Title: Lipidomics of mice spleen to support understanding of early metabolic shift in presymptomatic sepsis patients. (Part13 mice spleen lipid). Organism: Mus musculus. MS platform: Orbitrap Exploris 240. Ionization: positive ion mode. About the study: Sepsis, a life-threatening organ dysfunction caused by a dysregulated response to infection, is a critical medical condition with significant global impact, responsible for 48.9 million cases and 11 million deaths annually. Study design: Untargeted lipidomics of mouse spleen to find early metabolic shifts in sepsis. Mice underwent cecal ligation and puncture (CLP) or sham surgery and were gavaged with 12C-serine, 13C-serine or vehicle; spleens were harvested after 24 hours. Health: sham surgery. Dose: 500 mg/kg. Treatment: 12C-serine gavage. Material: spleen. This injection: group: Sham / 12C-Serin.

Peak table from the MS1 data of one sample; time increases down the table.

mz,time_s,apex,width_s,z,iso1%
614.162,300,9.5e5,12,-,-
595.136,300,4.1e5,9,-,-
503.107,300,4.4e6,5,1,47
624.255,300,1.3e6,5,1,58
686.182,300,9.8e5,5,1,67
579.196,300,6.3e5,9,-,-
580.197,300,4.1e5,8,1,60
617.152,300,3.8e5,4,1,57
601.179,300,3.7e5,5,1,51
598.221,301,4.6e5,14,1,42
638.270,301,4.5e5,5,-,-
892.260,301,4.3e5,11,-,-
596.223,302,1.3e6,16,-,-
878.248,302,4.1e5,10,-,-
819.244,303,1.0e6,6,-,-
896.166,303,5.7e5,11,1,83
656.190,304,6.6e5,5,1,48
940.228,304,8.2e5,4,1,75
864.231,305,1.6e6,11,1,75
912.197,305,1.5e6,7,1,75
850.177,305,8.4e5,3,1,72
1000.195,305,7.7e5,6,1,94
804.554,305,5.4e5,8,1,59
968.259,305,5.0e5,6,1,96
857.129,306,4.3e5,9,1,70
566.212,306,3.0e6,5,1,49
972.164,306,2.8e6,8,1,93
822.146,306,2.5e6,5,1,71
1028.227,306,9.4e5,8,1,95
878.203,306,5.2e5,5,1,84
429.373,306,5.0e5,5,1,43
852.230,308,5.5e5,11,1,83
840.575,308,8.4e5,6,1,48
655.194,308,3.7e5,5,-,-
595.137,309,1.8e6,5,1,53
814.559,309,1.0e6,5,1,51
700.253,309,5.3e5,6,1,65
672.221,309,5.2e5,5,-,-
728.283,309,4.0e5,5,1,64
673.221,309,3.9e5,3,-,-
535.170,310,3.9e6,6,1,52
552.197,310,2.2e6,6,1,57
517.159,310,7.2e5,6,1,52
366.373,310,6.2e5,5,1,25
577.217,310,4.6e5,5,1,47
854.210,310,4.0e5,5,1,85
778.538,311,4.2e5,6,1,51
926.249,312,3.7e6,6,1,86
982.313,312,4.5e5,5,1,82
678.507,314,4.4e5,8,1,45
714.214,315,8.9e5,6,1,65
707.112,315,7.6e5,5,-,-
708.112,315,6.1e5,5,-,-
709.110,315,4.8e5,4,1,54
728.230,315,4.5e5,6,-,-
738.305,316,9.4e5,5,1,68
780.553,316,7.5e5,7,1,51
776.197,318,9.0e5,7,-,-
667.177,318,7.1e5,6,-,-
829.106,318,5.4e5,5,1,77
668.177,318,5.3e5,6,-,-
822.147,318,4.1e5,6,-,-
785.108,318,5.8e6,7,1,56
745.154,318,3.2e6,5,1,73
763.110,318,6.3e5,5,-,-
764.106,318,6.2e5,4,-,-
788.196,319,2.3e6,5,-,-
789.197,319,2.0e6,5,-,-
673.168,319,1.8e6,7,-,-
701.559,319,1.4e6,6,1,38
674.166,319,1.4e6,7,1,41
763.544,319,6.6e5,5,1,72
462.147,320,2.1e6,7,1,38
790.559,320,1.7e6,6,1,56
773.532,321,6.0e5,6,1,52
640.232,321,4.3e5,7,-,-
854.569,322,2.8e6,6,1,48
804.553,322,1.3e6,8,1,53
808.512,322,1.1e6,8,1,52
732.244,322,4.9e5,19,1,42
910.271,323,4.2e5,8,-,-
730.246,324,1.5e6,8,-,-
268.978,324,7.5e5,6,-,-
300.145,324,4.3e5,73,-,-
712.291,325,5.4e6,6,1,51
671.167,325,3.9e6,6,-,-
445.120,325,3.5e6,6,1,41
691.172,325,3.2e6,6,1,50
927.251,325,2.2e6,6,1,67
684.256,325,1.4e6,5,1,62
578.127,325,1.3e6,5,-,-
704.523,325,9.9e5,13,-,-
694.171,325,8.2e5,5,-,-
579.126,325,7.9e5,6,-,-
675.200,325,7.8e5,5,-,-
672.142,325,7.7e5,5,-,-
655.219,325,6.0e5,5,1,64
359.028,325,5.5e5,6,-,-
819.281,325,5.4e5,11,-,-
747.261,325,5.1e5,12,-,-
